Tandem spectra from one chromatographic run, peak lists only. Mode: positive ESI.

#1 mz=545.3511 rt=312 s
s (over 50%) | 527.236	528.264	536.231
m (15 to 50%) | 415.273	510.406	485.376	509.289	487.268	513.398
w (up to 15%) | 468.545

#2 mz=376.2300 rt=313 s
s (over 50%) | 320.127	359.198
m (15 to 50%) | 157.016	319.094	341.189	99.042	358.348
w (up to 15%) | 113.042	299.128	169.019

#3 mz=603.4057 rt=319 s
s (over 50%) | 287.238	269.227	155.011
m (15 to 50%) | 361.274	441.241	203.180
w (up to 15%) | 189.165	259.242	317.064	175.148

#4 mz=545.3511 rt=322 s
s (over 50%) | 536.269
m (15 to 50%) | 527.454	537.031	528.356	510.347
w (up to 15%) | 322.110	415.400	487.431	355.286	526.666

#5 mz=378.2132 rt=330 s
s (over 50%) | 361.207	360.251	99.032	115.135
m (15 to 50%) | 97.121	157.007	248.177	359.379	101.128	113.090

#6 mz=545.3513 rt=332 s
s (over 50%) | 273.279	272.269
m (15 to 50%) | 274.272
w (up to 15%) | 527.421	528.377

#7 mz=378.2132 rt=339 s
s (over 50%) | 360.357	361.164	99.039
m (15 to 50%) | 157.056	115.038	141.076	113.054	248.220	343.238	359.370

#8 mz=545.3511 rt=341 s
s (over 50%) | 273.279	272.280
m (15 to 50%) | 274.317	527.419
w (up to 15%) | 528.402	526.668	485.334	509.278	184.125	471.474

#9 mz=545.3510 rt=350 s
s (over 50%) | 527.367	528.358	536.379
m (15 to 50%) | 469.429	184.189	415.215	484.569	510.369
w (up to 15%) | 185.030	359.212

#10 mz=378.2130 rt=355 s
s (over 50%) | 360.305	361.184	99.075	157.182	115.114
m (15 to 50%) | 141.104	123.127	248.184	113.149	101.124

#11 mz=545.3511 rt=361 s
s (over 50%) | 526.325	527.372
m (15 to 50%) | 528.308	184.011	510.276
w (up to 15%) | 501.128	185.078	509.532	485.336	372.141

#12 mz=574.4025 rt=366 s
s (over 50%) | 557.404	539.359	556.553
m (15 to 50%) | 555.563	444.346	480.967	529.097	514.242	497.334	565.292

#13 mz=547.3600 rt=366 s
s (over 50%) | 529.445	530.392
m (15 to 50%) | 487.451	528.590	451.482	488.392	512.335
w (up to 15%) | 417.283	459.386	433.303

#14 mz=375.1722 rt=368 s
s (over 50%) | 319.110	375.173
m (15 to 50%) | 263.048

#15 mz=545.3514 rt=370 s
s (over 50%) | 527.452	528.333
m (15 to 50%) | 526.458	253.155	297.194	510.443	440.294
w (up to 15%) | 360.176	472.362	273.266

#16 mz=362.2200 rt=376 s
s (over 50%) | 345.203
m (15 to 50%) | 344.309	99.110	157.111
w (up to 15%) | 101.109	113.059	97.078	327.118	302.138	123.068

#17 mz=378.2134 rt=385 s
s (over 50%) | 361.178	360.230
m (15 to 50%) | 99.128	115.071	157.081	111.040	113.092	248.193	123.148	101.023

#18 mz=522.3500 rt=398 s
s (over 50%) | 504.340	184.054
m (15 to 50%) | 185.034	186.014	503.397
w (up to 15%) | 502.437

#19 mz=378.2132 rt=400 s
s (over 50%) | 360.350	361.263	99.030	359.324
m (15 to 50%) | 157.072	248.230	115.109	318.167	141.136	101.113

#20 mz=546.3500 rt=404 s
s (over 50%) | 184.074
m (15 to 50%) | 104.107	546.347	185.078	186.078
w (up to 15%) | 105.110	528.337	527.334

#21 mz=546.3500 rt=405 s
s (over 50%) | 527.398
m (15 to 50%) | 528.384	184.049
w (up to 15%) | 529.389	185.083

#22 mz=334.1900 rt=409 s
s (over 50%) | 316.191	317.141
m (15 to 50%) | 298.907	169.108	215.194	101.136	171.176	115.109	149.098	157.085

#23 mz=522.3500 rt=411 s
s (over 50%) | 184.074
m (15 to 50%) | 104.107	185.078	186.078	522.347
w (up to 15%) | 105.110	504.337

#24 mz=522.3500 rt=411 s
s (over 50%) | 504.400	503.416
m (15 to 50%) | 184.064
w (up to 15%) | 185.080	186.052	502.423

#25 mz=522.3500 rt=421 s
s (over 50%) | 184.074	461.205
m (15 to 50%) | 104.107	185.078	186.078	522.348	167.980
w (up to 15%) | 105.110	504.338	479.215

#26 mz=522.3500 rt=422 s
s (over 50%) | 504.329
m (15 to 50%) | 461.186	503.403	184.071
w (up to 15%) | 185.052	505.243	186.047	502.361

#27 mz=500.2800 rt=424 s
s (over 50%) | 457.234
w (up to 15%) | 500.278	439.224	337.275

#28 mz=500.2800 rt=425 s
s (over 50%) | 439.297	457.274
m (15 to 50%) | 482.267
w (up to 15%) | 483.296

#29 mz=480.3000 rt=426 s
s (over 50%) | 462.307	461.342
m (15 to 50%) | 339.303	338.344
w (up to 15%) | 337.276	460.431	419.254	463.396

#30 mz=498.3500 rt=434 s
s (over 50%) | 184.074
m (15 to 50%) | 185.078	186.078
w (up to 15%) | 498.348	104.107	480.337

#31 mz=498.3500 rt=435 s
s (over 50%) | 184.107	479.420	480.394
m (15 to 50%) | 185.076	186.093
w (up to 15%) | 478.440

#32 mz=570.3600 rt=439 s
s (over 50%) | 552.414
m (15 to 50%) | 553.437	184.070
w (up to 15%) | 510.319	511.307

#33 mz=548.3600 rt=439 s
s (over 50%) | 184.074
m (15 to 50%) | 548.362	104.107	185.077	186.078
w (up to 15%) | 105.110	530.352

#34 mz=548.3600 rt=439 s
s (over 50%) | 529.470	530.437
m (15 to 50%) | 184.077
w (up to 15%) | 185.073

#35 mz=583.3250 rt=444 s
s (over 50%) | 184.074
m (15 to 50%) | 185.078	155.011
w (up to 15%) | 186.078	123.042	583.323	198.089	341.307	181.085	209.079

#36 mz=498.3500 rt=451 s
s (over 50%) | 184.074
m (15 to 50%) | 104.107	185.077	186.078	498.347
w (up to 15%) | 105.110	480.337	479.334

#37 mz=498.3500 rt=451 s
s (over 50%) | 479.416
m (15 to 50%) | 184.115	480.313
w (up to 15%) | 185.077	104.132

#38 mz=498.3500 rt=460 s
s (over 50%) | 184.074
m (15 to 50%) | 104.107	185.077	186.078
w (up to 15%) | 498.346	105.110	480.335

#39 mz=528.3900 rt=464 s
s (over 50%) | 184.074
m (15 to 50%) | 528.395	104.107
w (up to 15%) | 510.384

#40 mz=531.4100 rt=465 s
s (over 50%) | 184.074
m (15 to 50%) | 104.107	185.077	186.078	531.406
w (up to 15%) | 105.110	513.396	512.394

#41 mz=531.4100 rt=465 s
s (over 50%) | 512.475
m (15 to 50%) | 513.427	184.057
w (up to 15%) | 185.043	531.407	186.091

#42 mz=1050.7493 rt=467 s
s (over 50%) | 184.074	104.107
m (15 to 50%) | 522.358	529.401
w (up to 15%) | 504.347	511.390	523.360	530.404	258.111

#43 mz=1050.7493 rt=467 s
s (over 50%) | 522.401	529.446
m (15 to 50%) | 632.569	625.489	511.448
w (up to 15%) | 504.387	543.478	528.691	536.390

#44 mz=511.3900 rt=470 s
s (over 50%) | 452.394
w (up to 15%) | 493.412	184.107	451.546	492.395

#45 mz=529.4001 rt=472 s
s (over 50%) | 184.074
m (15 to 50%) | 104.107	185.078
w (up to 15%) | 512.394	105.110

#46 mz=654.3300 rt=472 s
s (over 50%) | 654.334	598.272
m (15 to 50%) | 637.308	369.184	581.244
w (up to 15%) | 542.209	313.120	184.074	525.185	181.027

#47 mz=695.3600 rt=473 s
s (over 50%) | 686.719
w (up to 15%) | 677.563	687.470	657.002	659.108	565.380	637.406	635.528	638.404	621.394

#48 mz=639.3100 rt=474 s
s (over 50%) | 583.251
m (15 to 50%) | 582.248	527.188	639.313	526.185
w (up to 15%) | 394.091	395.093	393.087	338.028	337.024

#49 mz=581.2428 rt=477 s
s (over 50%) | 581.245	525.183	526.186	393.088
m (15 to 50%) | 337.025	394.091	469.120
w (up to 15%) | 470.123	338.029	239.048

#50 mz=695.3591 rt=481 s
s (over 50%) | 686.687
w (up to 15%) | 662.998	633.404	656.819	607.611	634.440	451.351	579.501	283.099	637.505

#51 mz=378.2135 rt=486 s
s (over 50%) | 360.332	361.311	99.072
m (15 to 50%) | 157.132	113.000	195.137	248.100	111.090	343.300	141.133

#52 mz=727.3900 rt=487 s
s (over 50%) | 669.333
m (15 to 50%) | 727.387	613.270	670.338
w (up to 15%) | 369.183	614.273	557.207

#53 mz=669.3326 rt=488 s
s (over 50%) | 369.184	613.273	557.210
m (15 to 50%) | 313.122	669.335	181.027	614.276	370.188
w (up to 15%) | 283.111	558.212

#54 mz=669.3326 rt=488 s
s (over 50%) | 613.490
w (up to 15%) | 557.380

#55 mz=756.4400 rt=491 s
s (over 50%) | 669.333
m (15 to 50%) | 613.271	369.183
w (up to 15%) | 756.438	557.207

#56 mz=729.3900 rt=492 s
s (over 50%) | 671.340	615.278
m (15 to 50%) | 614.276	670.341	370.187	369.183	559.218
w (up to 15%) | 613.273	558.208	371.191

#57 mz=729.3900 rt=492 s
s (over 50%) | 670.425	671.406
w (up to 15%) | 669.430

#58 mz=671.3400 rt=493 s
s (over 50%) | 614.274	370.187	615.277	369.184	558.211
m (15 to 50%) | 671.340	559.214	371.190	314.124	313.121

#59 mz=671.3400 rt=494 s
s (over 50%) | 614.430
m (15 to 50%) | 615.273	613.700
w (up to 15%) | 558.288	370.234	369.235

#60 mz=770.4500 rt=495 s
s (over 50%) | 669.380
m (15 to 50%) | 670.359
w (up to 15%) | 671.426	752.487	753.454	751.651	710.275

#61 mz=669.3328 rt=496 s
s (over 50%) | 369.183	613.271	557.208
m (15 to 50%) | 669.333	313.121	181.026
w (up to 15%) | 283.110	245.094	501.145	383.199

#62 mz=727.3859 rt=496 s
s (over 50%) | 669.333	613.271
m (15 to 50%) | 369.184	557.208
w (up to 15%) | 727.382	313.120	245.101	646.038	176.849	692.996

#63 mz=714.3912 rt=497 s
s (over 50%) | 669.333	613.271
m (15 to 50%) | 369.184	557.208
w (up to 15%) | 313.121	283.110	181.027

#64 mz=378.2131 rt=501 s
s (over 50%) | 319.220
m (15 to 50%) | 361.214
w (up to 15%) | 360.300	99.056	115.088	97.111	157.126	359.366	248.297	343.355

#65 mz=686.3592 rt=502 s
s (over 50%) | 669.418
w (up to 15%) | 668.216	651.533	627.436	626.495	556.402	184.034

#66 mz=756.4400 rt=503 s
s (over 50%) | 669.335	184.074
m (15 to 50%) | 613.271	698.412	476.246
w (up to 15%) | 369.182	133.086	697.406	122.081	476.881

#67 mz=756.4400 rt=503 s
s (over 50%) | 669.394
m (15 to 50%) | 747.305
w (up to 15%) | 738.619	698.589	697.529	737.897	695.908	721.508	739.461	748.140

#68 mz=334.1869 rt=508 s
s (over 50%) | 317.308
m (15 to 50%) | 169.127	97.129	113.128	171.222	215.182	115.112	299.207	149.120	157.120

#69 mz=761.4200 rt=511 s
s (over 50%) | 703.393	702.420
w (up to 15%) | 701.301	743.619

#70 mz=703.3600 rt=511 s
s (over 50%) | 402.214	401.210
m (15 to 50%) | 245.094	403.216	241.063	246.098	189.032
w (up to 15%) | 242.067	190.035	247.100

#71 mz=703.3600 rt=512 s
s (over 50%) | 402.283
w (up to 15%) | 403.189	646.413	245.160	189.111

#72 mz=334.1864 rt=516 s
s (over 50%) | 317.250
m (15 to 50%) | 316.350	113.053	157.142	171.134	169.030	299.141	215.153
w (up to 15%) | 149.071	99.090

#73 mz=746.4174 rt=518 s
s (over 50%) | 401.209
m (15 to 50%) | 184.074	245.094
w (up to 15%) | 241.063	701.359	133.086	746.427	189.031	371.199

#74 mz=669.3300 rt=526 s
s (over 50%) | 613.272	369.184	669.335
m (15 to 50%) | 557.209	614.275	313.122
w (up to 15%) | 370.188	558.212	181.027	283.111

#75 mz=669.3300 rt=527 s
s (over 50%) | 613.507
w (up to 15%) | 557.417	369.658

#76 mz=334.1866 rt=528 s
s (over 50%) | 317.123	316.207
m (15 to 50%) | 171.156	101.052	299.179	215.169	157.024	169.028	113.115	115.118

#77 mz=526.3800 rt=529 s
s (over 50%) | 508.417	184.072
m (15 to 50%) | 185.074	507.472	509.411	186.065
w (up to 15%) | 506.451

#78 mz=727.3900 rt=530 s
s (over 50%) | 669.414
m (15 to 50%) | 597.320	667.264	539.459	311.135	692.690	437.221	455.293	709.475	695.496

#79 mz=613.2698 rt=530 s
s (over 50%) | 313.121	557.209
m (15 to 50%) | 369.184	613.271
w (up to 15%) | 283.111	245.095	181.027	501.145	227.048	189.032

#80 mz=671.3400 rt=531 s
s (over 50%) | 614.274	370.187	369.184	615.278	558.211
m (15 to 50%) | 671.339	559.214	371.190	181.027	313.121

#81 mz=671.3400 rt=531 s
s (over 50%) | 614.386
m (15 to 50%) | 615.184	613.741
w (up to 15%) | 558.280	370.243	369.248

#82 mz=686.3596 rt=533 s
s (over 50%) | 669.586
w (up to 15%) | 668.543	651.368	459.312	627.527	625.554	626.471	597.504

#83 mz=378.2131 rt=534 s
s (over 50%) | 361.205	360.386	99.084	157.095
m (15 to 50%) | 115.081	113.094	343.260	248.240	111.142	101.137

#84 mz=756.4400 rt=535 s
s (over 50%) | 669.358
m (15 to 50%) | 738.533	713.643	739.600
w (up to 15%) | 613.376	721.529	698.461	696.512	737.592	695.764

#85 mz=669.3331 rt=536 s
s (over 50%) | 369.184	613.271	557.208
m (15 to 50%) | 669.333	313.121	181.027
w (up to 15%) | 283.110	245.094	501.146	383.200

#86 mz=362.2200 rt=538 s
s (over 50%) | 345.181
m (15 to 50%) | 327.115
w (up to 15%) | 302.178	99.027	157.124	101.081	113.063	123.024	110.985	114.981

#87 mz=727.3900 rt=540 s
s (over 50%) | 669.456
m (15 to 50%) | 709.346	597.343	667.478
w (up to 15%) | 653.365	668.739	453.282	483.283	323.159	423.263

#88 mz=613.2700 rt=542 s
s (over 50%) | 313.121	557.208
m (15 to 50%) | 613.271	369.184	195.042
w (up to 15%) | 283.111	501.143	123.042	181.026	245.095

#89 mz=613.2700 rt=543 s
s (over 50%) | 557.247
m (15 to 50%) | 595.456	596.441
w (up to 15%) | 483.212	369.167	313.071	594.531	553.328	537.360	555.421

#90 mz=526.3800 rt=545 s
s (over 50%) | 507.371
m (15 to 50%) | 508.296	184.103
w (up to 15%) | 185.066

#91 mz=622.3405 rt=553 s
s (over 50%) | 562.347
m (15 to 50%) | 604.473	563.268
w (up to 15%) | 506.331	184.064	503.271	605.391	613.113	481.273	603.441

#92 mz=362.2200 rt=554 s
s (over 50%) | 345.215
m (15 to 50%) | 344.351
w (up to 15%) | 157.018	113.129	327.225	243.193	302.178	232.277	115.138	123.063

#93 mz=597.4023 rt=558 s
s (over 50%) | 219.213
w (up to 15%) | 580.430	579.734	524.379

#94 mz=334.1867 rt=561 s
s (over 50%) | 317.223	316.137
m (15 to 50%) | 171.188	97.091	101.139	215.182	115.048	299.079	157.153	113.061

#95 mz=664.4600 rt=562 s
s (over 50%) | 184.057
w (up to 15%) | 647.436	646.460	608.491

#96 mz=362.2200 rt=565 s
s (over 50%) | 345.197
m (15 to 50%) | 99.049
w (up to 15%) | 113.111	327.183	157.084	302.252	101.102	123.162	111.152	343.406

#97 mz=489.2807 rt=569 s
s (over 50%) | 471.376
m (15 to 50%) | 472.293	480.903	429.290	445.355	401.344
w (up to 15%) | 470.413	453.406	431.328	359.241

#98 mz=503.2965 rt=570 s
s (over 50%) | 443.271	461.288
m (15 to 50%) | 486.346	487.261
w (up to 15%) | 485.425	469.321	467.422	468.408

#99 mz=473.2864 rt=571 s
s (over 50%) | 455.345	456.329
m (15 to 50%) | 417.249	413.228	385.242	343.258	415.220	427.332	437.355
w (up to 15%) | 454.445

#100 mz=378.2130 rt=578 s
s (over 50%) | 360.250	361.194	99.107
m (15 to 50%) | 115.137	343.193	248.177	101.141	111.113	318.229	123.145

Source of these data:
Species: Homo sapiens
Mass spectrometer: LTQ Velos ETD
Clinical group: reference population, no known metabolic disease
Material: blood plasma
Method: LC-MS/MS lipidomics positive mode
Title: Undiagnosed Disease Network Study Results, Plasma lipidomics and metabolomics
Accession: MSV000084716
